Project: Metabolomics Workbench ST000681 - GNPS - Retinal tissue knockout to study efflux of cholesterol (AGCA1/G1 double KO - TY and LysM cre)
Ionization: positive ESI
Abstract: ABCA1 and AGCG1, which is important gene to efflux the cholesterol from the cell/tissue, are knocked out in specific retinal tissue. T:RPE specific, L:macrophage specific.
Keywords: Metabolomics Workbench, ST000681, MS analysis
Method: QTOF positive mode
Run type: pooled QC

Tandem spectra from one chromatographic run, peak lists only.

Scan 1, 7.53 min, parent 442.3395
[57.0333, 38], [59.0514, 233], [115.0745, 36], [117.0910, 183], [133.0859, 39], [149.0238, 172], [173.1198, 33], [175.1325, 378], [187.0942, 69], [191.1139, 35], [195.1249, 35], [251.0471, 80], [251.0590, 40], [251.1854, 67], [279.0983, 225], [291.2232, 72], [349.2245, 63], [366.2011, 65], [366.2612, 720], [380.2707, 203], [380.2981, 148], [425.3087, 999]

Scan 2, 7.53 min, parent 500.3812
[59.0522, 111], [117.0901, 152], [149.0183, 136], [175.1324, 601], [175.1517, 95], [233.1748, 208], [235.1818, 74], [251.1825, 76], [279.1017, 100], [279.1654, 301], [363.2979, 114], [365.0999, 92], [366.2614, 999], [380.2442, 222], [380.2755, 104], [380.3256, 187], [425.3046, 949], [442.2095, 151], [442.2570, 151], [442.3095, 76], [442.3434, 980], [483.3515, 642]

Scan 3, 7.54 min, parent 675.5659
[59.0621, 27], [311.2576, 29], [313.2740, 148], [328.0849, 14], [337.2735, 144], [339.2883, 48], [383.1468, 14], [384.1467, 17], [440.2059, 38], [441.2095, 33], [495.2685, 30], [496.2718, 126], [497.2721, 190], [552.3339, 85], [553.3349, 181], [575.5018, 636], [608.3942, 45], [609.3976, 225], [610.5449, 123], [665.4409, 141], [665.5039, 999], [675.5727, 39]

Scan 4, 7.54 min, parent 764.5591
[101.1074, 36], [102.1271, 197], [337.2722, 65], [339.2868, 195], [440.2114, 35], [496.2577, 34], [496.2891, 36], [497.2726, 90], [552.3320, 41], [553.3313, 86], [575.5051, 388], [579.5334, 178], [607.3866, 37], [609.3956, 114], [610.5392, 64], [649.5199, 119], [663.4562, 113], [665.4736, 999], [667.5309, 56], [675.5383, 41], [675.5806, 32], [684.5572, 202]

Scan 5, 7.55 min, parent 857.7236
[184.0727, 259], [337.2690, 17], [339.2891, 48], [496.2693, 22], [497.2701, 36], [552.3349, 21], [553.3282, 37], [575.5061, 151], [579.5355, 155], [608.3929, 15], [609.3986, 70], [610.5425, 20], [649.5214, 60], [663.4551, 101], [665.4888, 366], [667.4625, 17], [667.5356, 24], [684.5138, 17], [684.5630, 81], [764.5731, 999], [799.6667, 904], [857.7125, 270]

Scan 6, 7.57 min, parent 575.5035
[121.0278, 18], [149.0229, 999], [167.0337, 95], [279.1571, 78], [391.2864, 180], [575.5013, 786]

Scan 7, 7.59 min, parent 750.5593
[88.1130, 76], [439.2049, 21], [495.2649, 132], [551.3259, 119], [580.5478, 14], [607.3875, 154], [663.4505, 349], [680.4836, 21], [721.5083, 999], [750.5568, 553]

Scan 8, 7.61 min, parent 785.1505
[184.0731, 117], [294.3142, 32], [307.2964, 33], [337.2773, 31], [339.2913, 464], [389.3057, 421], [392.2924, 326], [466.3293, 28], [512.3115, 29], [589.5558, 118], [601.5195, 111], [619.5182, 22], [619.5400, 28], [625.5141, 128], [636.5587, 72], [639.5724, 118], [643.5198, 71], [660.5633, 127], [721.4789, 24], [730.5745, 907], [762.6004, 23], [780.5833, 999]

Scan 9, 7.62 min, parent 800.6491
[184.0737, 387], [185.0762, 55], [186.0784, 32], [730.5794, 17], [780.5922, 16], [782.6636, 21], [790.6648, 999]

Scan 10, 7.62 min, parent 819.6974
[184.0729, 35], [626.5854, 230], [750.5798, 361], [760.6167, 13], [790.6636, 21], [800.6649, 28], [809.6528, 999], [819.6907, 223]

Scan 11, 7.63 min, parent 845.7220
[184.0738, 162], [652.6014, 218], [776.5963, 335], [787.6694, 999], [835.6690, 677], [845.7235, 208]

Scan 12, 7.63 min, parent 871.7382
[184.0734, 198], [787.6696, 104], [790.6324, 69], [813.6843, 999], [835.6669, 18], [845.7258, 14], [848.6564, 316], [871.7391, 205]

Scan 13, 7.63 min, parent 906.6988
[184.0737, 194], [787.6757, 34], [790.6353, 12], [813.6873, 999], [848.6547, 222], [871.6498, 12], [871.7313, 133], [906.7109, 27]

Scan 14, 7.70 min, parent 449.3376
[59.0626, 586], [301.1412, 999], [396.2697, 19], [411.9641, 18], [413.2657, 892], [413.3256, 12], [449.3368, 177]

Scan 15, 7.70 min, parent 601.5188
[121.1013, 6], [135.1161, 11], [245.2245, 5], [263.2377, 14], [265.2539, 9], [301.1398, 143], [339.2864, 7], [383.3197, 11], [384.3156, 22], [412.3499, 5], [413.2670, 129], [440.3846, 10], [449.3401, 42], [527.4786, 6], [545.4900, 6], [599.6027, 6], [601.5172, 999]

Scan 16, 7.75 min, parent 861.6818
[184.0727, 22], [185.0763, 6], [678.6136, 88], [802.6087, 167], [803.6872, 139], [835.6671, 12], [836.6620, 8], [861.6807, 999]

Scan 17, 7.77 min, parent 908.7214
[184.0731, 81], [371.1017, 12], [678.6169, 17], [802.6107, 37], [803.6896, 30], [850.6687, 999], [861.6785, 227], [908.7180, 255]

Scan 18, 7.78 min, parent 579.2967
[149.0225, 603], [191.0672, 17], [221.1329, 11], [300.1948, 13], [301.1402, 999], [352.1883, 14], [352.2368, 104], [352.2676, 39], [352.3566, 143], [579.3047, 64]

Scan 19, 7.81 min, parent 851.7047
[184.0726, 184], [185.0749, 22], [652.5995, 271], [668.6199, 16], [776.5923, 431], [792.5886, 62], [835.6657, 999], [848.9478, 13]

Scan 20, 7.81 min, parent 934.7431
[184.0723, 148], [652.5948, 11], [668.6176, 11], [776.5890, 39], [792.5932, 52], [835.6605, 118], [851.6691, 914], [876.6810, 999], [934.7329, 275]

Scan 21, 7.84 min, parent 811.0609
[184.0728, 85], [252.2685, 37], [264.2684, 476], [265.2703, 102], [282.2803, 47], [586.5922, 108], [588.6029, 23], [604.6028, 346], [612.6073, 62], [613.6104, 108], [622.6103, 32], [628.5979, 43], [630.6180, 236], [631.6218, 411], [648.6257, 31], [649.6315, 57], [752.5927, 95], [766.6566, 774], [784.5870, 69], [784.6610, 324], [792.6714, 393], [793.6732, 999]

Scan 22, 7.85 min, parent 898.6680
[184.0747, 8], [264.2694, 36], [265.2715, 13], [612.6115, 13], [613.6136, 21], [615.6344, 5], [628.6005, 9], [630.6202, 43], [631.6209, 73], [649.6359, 8], [693.6165, 11], [715.6035, 36], [752.5908, 20], [766.6558, 15], [792.6729, 70], [793.6735, 216], [810.6796, 30], [811.6725, 223], [839.5931, 157], [840.6985, 13], [898.6681, 999]

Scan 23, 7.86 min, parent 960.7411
[184.0726, 14], [264.2679, 11], [618.6151, 66], [636.6281, 13], [693.6153, 12], [715.6011, 52], [792.6807, 17], [793.6762, 37], [811.6776, 51], [839.5952, 186], [898.6691, 999], [898.7917, 16], [900.6594, 19], [902.7043, 126], [942.7230, 68], [960.7413, 183]

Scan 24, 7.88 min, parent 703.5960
[59.0633, 22], [184.0732, 96], [313.2738, 108], [317.2067, 13], [369.3527, 65], [439.2025, 35], [495.2678, 177], [551.3289, 202], [551.5015, 853], [586.5422, 73], [591.4004, 13], [591.4935, 982], [607.3925, 260], [663.4506, 999], [680.3696, 17], [680.4167, 13], [680.4871, 94], [680.5287, 11], [680.6475, 11], [685.5451, 17]

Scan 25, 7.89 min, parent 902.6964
[184.0731, 151], [766.6593, 26], [801.6873, 14], [823.6602, 10], [844.6780, 16], [852.6866, 999], [902.7002, 535]

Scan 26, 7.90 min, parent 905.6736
[184.0732, 85], [640.5979, 20], [764.5957, 57], [766.6544, 15], [801.6923, 36], [823.6669, 363], [844.6780, 28], [844.7131, 11], [852.6796, 763], [902.6284, 79], [902.7021, 999], [905.6783, 545]

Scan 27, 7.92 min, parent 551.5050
[121.0296, 17], [149.0228, 999], [167.0338, 74], [239.2396, 20], [279.1609, 63], [301.1412, 56], [391.2819, 241], [551.5045, 753]

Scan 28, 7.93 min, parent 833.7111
[184.0725, 271], [185.0807, 12], [265.2497, 11], [313.2723, 238], [337.2724, 16], [339.2880, 222], [363.2900, 107], [391.3229, 14], [420.3249, 50], [446.3356, 12], [577.5195, 833], [599.5178, 17], [612.5596, 30], [641.5874, 50], [723.4915, 19], [782.5851, 999], [830.9690, 11]

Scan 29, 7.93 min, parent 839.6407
[184.0733, 128], [313.2747, 25], [339.2910, 28], [363.2916, 13], [577.5160, 179], [774.5983, 13], [780.5665, 38], [782.5753, 243], [833.5893, 37], [833.6754, 999]

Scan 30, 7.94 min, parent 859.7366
[184.0722, 228], [577.5156, 42], [780.5613, 25], [780.5958, 11], [782.5879, 77], [784.6039, 15], [801.6766, 264], [833.5925, 12], [833.6725, 482], [839.6592, 552], [842.6664, 999]

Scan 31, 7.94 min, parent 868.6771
[184.0726, 261], [577.5197, 53], [656.5984, 14], [780.5759, 44], [782.5596, 33], [782.6005, 56], [784.5888, 17], [801.6804, 488], [808.7016, 16], [810.6003, 40], [822.6915, 13], [823.6750, 11], [824.6677, 14], [833.5872, 18], [833.6713, 383], [839.6586, 412], [839.7708, 12], [842.5804, 19], [842.6627, 976], [859.5992, 26], [859.7009, 275], [868.6826, 999]

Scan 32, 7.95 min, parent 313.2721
[55.0615, 18], [57.0376, 48], [57.0724, 106], [57.0817, 35], [67.0548, 15], [69.0704, 21], [71.0873, 87], [81.0721, 56], [83.0847, 25], [85.0999, 25], [91.0540, 410], [95.0866, 65], [97.1020, 29], [109.1024, 39], [121.0279, 38], [123.1176, 17], [149.0243, 601], [159.1348, 16], [205.0861, 47], [239.2354, 29], [257.2476, 64], [313.2740, 999]

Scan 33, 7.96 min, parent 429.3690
[135.1140, 11], [149.0950, 33], [163.1116, 59], [165.0895, 329], [175.1117, 11], [177.0900, 40], [177.1213, 10], [187.1140, 12], [189.1246, 13], [191.1067, 29], [205.1203, 40], [219.1400, 27], [233.1515, 11], [247.1685, 12], [265.2490, 17], [313.1512, 19], [313.2736, 151], [339.2323, 17], [339.2889, 999], [339.3482, 22], [401.3404, 22], [429.3738, 947]

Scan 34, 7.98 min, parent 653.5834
[59.0632, 284], [263.2395, 16], [337.2737, 12], [353.2713, 11], [355.2858, 164], [356.2883, 41], [379.2860, 88], [380.2887, 29], [407.3210, 29], [408.3182, 10], [435.3483, 39], [436.3579, 13], [463.3838, 16], [491.4055, 11], [519.4448, 37], [520.4456, 11], [547.4774, 25], [575.5013, 47], [576.5091, 19], [576.5784, 11], [617.5120, 906], [653.5770, 999]

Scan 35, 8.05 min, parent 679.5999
[59.0627, 300], [313.2747, 50], [327.2894, 55], [341.3069, 7], [369.3548, 8], [379.2854, 15], [380.2891, 25], [381.3023, 16], [382.3040, 19], [383.3133, 16], [415.2495, 7], [490.4050, 7], [565.5188, 280], [583.4096, 6], [583.4936, 7], [600.4548, 81], [600.5690, 218], [602.5173, 10], [602.5421, 7], [603.5946, 10], [662.5470, 7], [679.6074, 999]

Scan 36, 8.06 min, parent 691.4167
[301.1412, 351], [339.2901, 28], [341.3060, 18], [367.3228, 14], [387.2893, 15], [389.3045, 15], [392.2835, 11], [393.2950, 14], [413.2671, 999], [565.5253, 14], [600.5635, 18], [628.6036, 11], [653.5496, 120], [671.5653, 125], [679.6097, 333], [688.2072, 17], [688.4891, 17], [688.5865, 228], [689.1668, 22], [689.1993, 31], [691.4224, 264]

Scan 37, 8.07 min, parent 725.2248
[59.0630, 29], [301.1415, 261], [335.1274, 15], [413.2657, 999], [565.5137, 12], [628.6028, 11], [643.5290, 284], [653.5471, 42], [665.5177, 14], [671.5536, 46], [679.6047, 101], [679.6570, 28], [688.5193, 20], [688.5590, 13], [688.5917, 64], [689.1797, 11], [691.1761, 13], [691.4233, 248], [691.5369, 29], [691.5955, 21], [691.6588, 18], [725.2327, 95]

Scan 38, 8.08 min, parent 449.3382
[59.0629, 999], [279.0951, 68], [337.2062, 52], [337.2412, 14], [337.2579, 14], [337.2790, 29], [366.2135, 20], [366.2641, 192], [366.3684, 40], [449.3345, 195]

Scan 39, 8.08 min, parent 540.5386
[115.0720, 10], [165.0878, 23], [256.2609, 123], [279.0921, 21], [279.1081, 11], [283.2674, 27], [284.2976, 25], [311.2952, 90], [337.2053, 66], [337.2298, 25], [337.2711, 65], [349.2170, 17], [366.1394, 22], [366.1624, 13], [366.2045, 57], [366.2657, 292], [449.2243, 15], [449.3377, 409], [449.3818, 23], [523.3969, 16], [523.4188, 37], [540.5353, 999]

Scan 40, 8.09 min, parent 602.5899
[236.2352, 26], [250.2617, 19], [256.2657, 134], [262.2522, 80], [279.0922, 22], [280.2633, 35], [283.2641, 46], [284.2954, 37], [311.2932, 120], [337.1269, 22], [337.2139, 34], [337.2328, 20], [337.2739, 24], [366.2617, 160], [366.3327, 17], [449.3415, 225], [449.3859, 19], [523.4008, 27], [540.3896, 53], [540.4457, 32], [540.5377, 999], [602.5850, 283]

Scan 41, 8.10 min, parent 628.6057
[250.2505, 10], [262.2518, 154], [263.2545, 39], [264.2680, 35], [280.2617, 21], [339.2924, 38], [540.5222, 20], [540.5444, 23], [573.5759, 11], [584.5755, 27], [585.5730, 16], [593.5496, 17], [601.6174, 12], [602.5856, 233], [603.5349, 999], [610.6000, 12], [620.3716, 10], [620.6027, 50], [621.4147, 12], [621.5477, 30], [621.5980, 31]

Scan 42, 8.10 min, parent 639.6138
[262.2517, 17], [337.2726, 24], [338.2771, 30], [339.2889, 97], [340.2933, 111], [341.3056, 36], [342.3080, 39], [602.5848, 51], [603.5359, 162], [604.5381, 999], [621.5966, 11], [622.5476, 36], [628.6038, 41]

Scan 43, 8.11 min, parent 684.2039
[252.2706, 19], [262.2544, 183], [264.2676, 171], [280.2682, 30], [282.2793, 21], [338.2893, 15], [339.2914, 30], [340.2918, 22], [341.3099, 13], [355.0734, 19], [359.0272, 24], [429.0840, 43], [598.5839, 30], [603.5408, 33], [604.5366, 712], [610.5928, 65], [628.6007, 770], [639.5703, 101], [643.5276, 999], [646.5501, 76], [646.6128, 133], [684.2030, 173]

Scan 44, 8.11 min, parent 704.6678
[59.0622, 53], [184.0706, 33], [250.2525, 31], [262.2532, 207], [264.2690, 130], [280.2608, 38], [355.0658, 40], [359.0330, 76], [429.0725, 28], [429.0930, 79], [603.5527, 31], [604.5394, 652], [610.5865, 54], [628.6013, 769], [639.5696, 74], [639.5948, 45], [643.5251, 999], [646.5345, 46], [646.6123, 232], [684.2032, 299], [684.5521, 29], [704.6778, 161]

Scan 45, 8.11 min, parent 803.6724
[184.0736, 914], [185.0756, 48], [239.0970, 21], [262.2553, 95], [264.2694, 73], [339.2910, 37], [355.0672, 21], [359.0305, 52], [369.3549, 21], [413.2650, 135], [429.0891, 75], [604.5376, 519], [610.6010, 54], [628.6027, 651], [639.5670, 68], [643.5251, 999], [646.5347, 31], [646.6104, 145], [684.2020, 220], [704.5717, 122], [704.6450, 66], [704.6733, 111]

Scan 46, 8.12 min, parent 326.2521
[57.0363, 139], [59.0505, 544], [117.0884, 90], [175.1322, 220], [175.1416, 73], [193.1353, 26], [309.2280, 999]

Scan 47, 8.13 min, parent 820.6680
[125.0000, 40], [184.0734, 999], [264.2689, 10], [614.6299, 17], [738.6200, 12], [797.6927, 101], [815.7047, 639]

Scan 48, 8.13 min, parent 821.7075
[184.0733, 324], [185.0754, 17], [186.0798, 17], [187.0832, 7], [614.6205, 15], [632.6193, 8], [637.6498, 8], [638.6459, 26], [738.6182, 8], [761.6384, 18], [762.6352, 157], [797.6890, 98], [815.7026, 704], [818.0750, 12], [819.0614, 9], [821.7070, 999]

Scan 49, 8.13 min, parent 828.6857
[184.0733, 198], [185.0759, 11], [252.2691, 8], [264.2686, 53], [614.6234, 10], [618.6232, 20], [630.6205, 127], [632.6412, 25], [638.6439, 45], [648.6301, 180], [666.6461, 21], [762.6341, 148], [797.6974, 32], [810.6833, 457], [815.7000, 306], [816.7025, 10], [817.7043, 15], [819.7131, 9], [820.6740, 367], [821.6340, 32], [821.7075, 727], [828.6896, 999]

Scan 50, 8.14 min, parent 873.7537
[184.0731, 173], [654.6193, 51], [778.6129, 98], [815.7004, 999], [837.6842, 153], [841.7160, 185], [873.7540, 152]

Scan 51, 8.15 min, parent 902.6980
[184.0730, 169], [778.6225, 15], [815.7018, 413], [817.6085, 22], [818.7117, 45], [837.6868, 28], [841.7286, 21], [843.6158, 41], [844.6958, 9], [867.7101, 12], [873.7552, 28], [876.6862, 814], [902.7000, 999]

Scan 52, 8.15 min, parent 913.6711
[184.0733, 108], [815.7006, 280], [817.6055, 18], [818.7020, 11], [843.6152, 74], [844.6821, 23], [854.5952, 10], [855.7009, 75], [876.6863, 387], [902.6266, 21], [902.7006, 999], [913.6709, 557]

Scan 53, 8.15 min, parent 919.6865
[184.0714, 20], [556.3477, 23], [654.6128, 31], [778.6081, 105], [794.5732, 12], [815.7003, 154], [817.6127, 12], [818.7241, 12], [837.6818, 561], [843.6134, 37], [844.6812, 19], [855.7017, 118], [876.6866, 248], [902.6971, 811], [913.6680, 999], [919.6866, 818]

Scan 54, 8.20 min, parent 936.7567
[184.0732, 113], [878.7011, 999], [936.7495, 155]

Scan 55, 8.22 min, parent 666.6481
[59.0628, 68], [264.2679, 21], [282.2802, 17], [300.2893, 15], [311.2947, 6], [318.3014, 8], [337.2738, 42], [339.2843, 7], [340.2916, 6], [341.3016, 5], [367.3176, 5], [369.3381, 77], [551.5013, 10], [590.5898, 19], [608.5952, 7], [630.6183, 28], [631.5637, 244], [648.6232, 231], [649.5668, 31], [664.5247, 8], [666.6464, 999]

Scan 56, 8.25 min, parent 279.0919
[57.0726, 22], [65.0407, 16], [121.0289, 122], [149.0232, 999], [149.8224, 20], [205.0860, 166], [279.0926, 10]

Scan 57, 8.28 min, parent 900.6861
[184.0736, 60], [717.6169, 31], [761.6022, 27], [795.6357, 10], [841.6101, 153], [854.6234, 11], [854.7016, 990], [900.6857, 999]

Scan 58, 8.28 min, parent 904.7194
[184.0729, 111], [717.6202, 12], [841.6108, 64], [854.6973, 107], [869.7191, 6], [900.6859, 318], [901.8266, 8], [904.7167, 999]

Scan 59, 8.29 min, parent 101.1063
[55.0566, 82], [57.0715, 21], [59.0625, 999], [60.0476, 227], [83.0864, 50], [101.1086, 553]

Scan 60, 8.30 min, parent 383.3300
[59.0615, 14], [81.0704, 20], [87.0455, 16], [88.1113, 31], [102.1337, 20], [115.0787, 13], [116.0822, 25], [133.1053, 17], [157.1025, 18], [169.1087, 25], [175.1068, 13], [175.1428, 19], [233.1713, 15], [279.0925, 69], [301.1405, 396], [365.3173, 14], [366.1433, 14], [366.1906, 55], [366.2090, 16], [366.2297, 28], [366.2661, 444], [383.3304, 999]

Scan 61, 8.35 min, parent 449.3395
[59.0626, 999], [149.0246, 19], [195.1259, 11], [279.0960, 12], [281.1170, 11], [301.1404, 423], [337.2120, 44], [337.2400, 18], [363.3117, 12], [380.2177, 14], [380.2713, 86], [380.3241, 20], [449.3369, 300]

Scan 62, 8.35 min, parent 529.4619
[102.1308, 10], [149.0290, 13], [165.0515, 29], [195.1152, 29], [205.0815, 17], [234.1755, 12], [251.0336, 16], [259.1709, 29], [279.0867, 13], [279.1621, 26], [301.1428, 999], [337.2092, 119], [380.2442, 45], [380.2839, 119], [380.3521, 15], [449.2867, 49], [449.3406, 893], [449.3774, 56], [449.4044, 27], [512.3425, 18], [529.4635, 38]

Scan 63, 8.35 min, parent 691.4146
[239.2379, 11], [301.1401, 103], [313.2744, 187], [327.2917, 21], [341.3063, 217], [413.2661, 271], [579.5358, 999], [597.5491, 15], [614.5722, 111], [691.4161, 70]
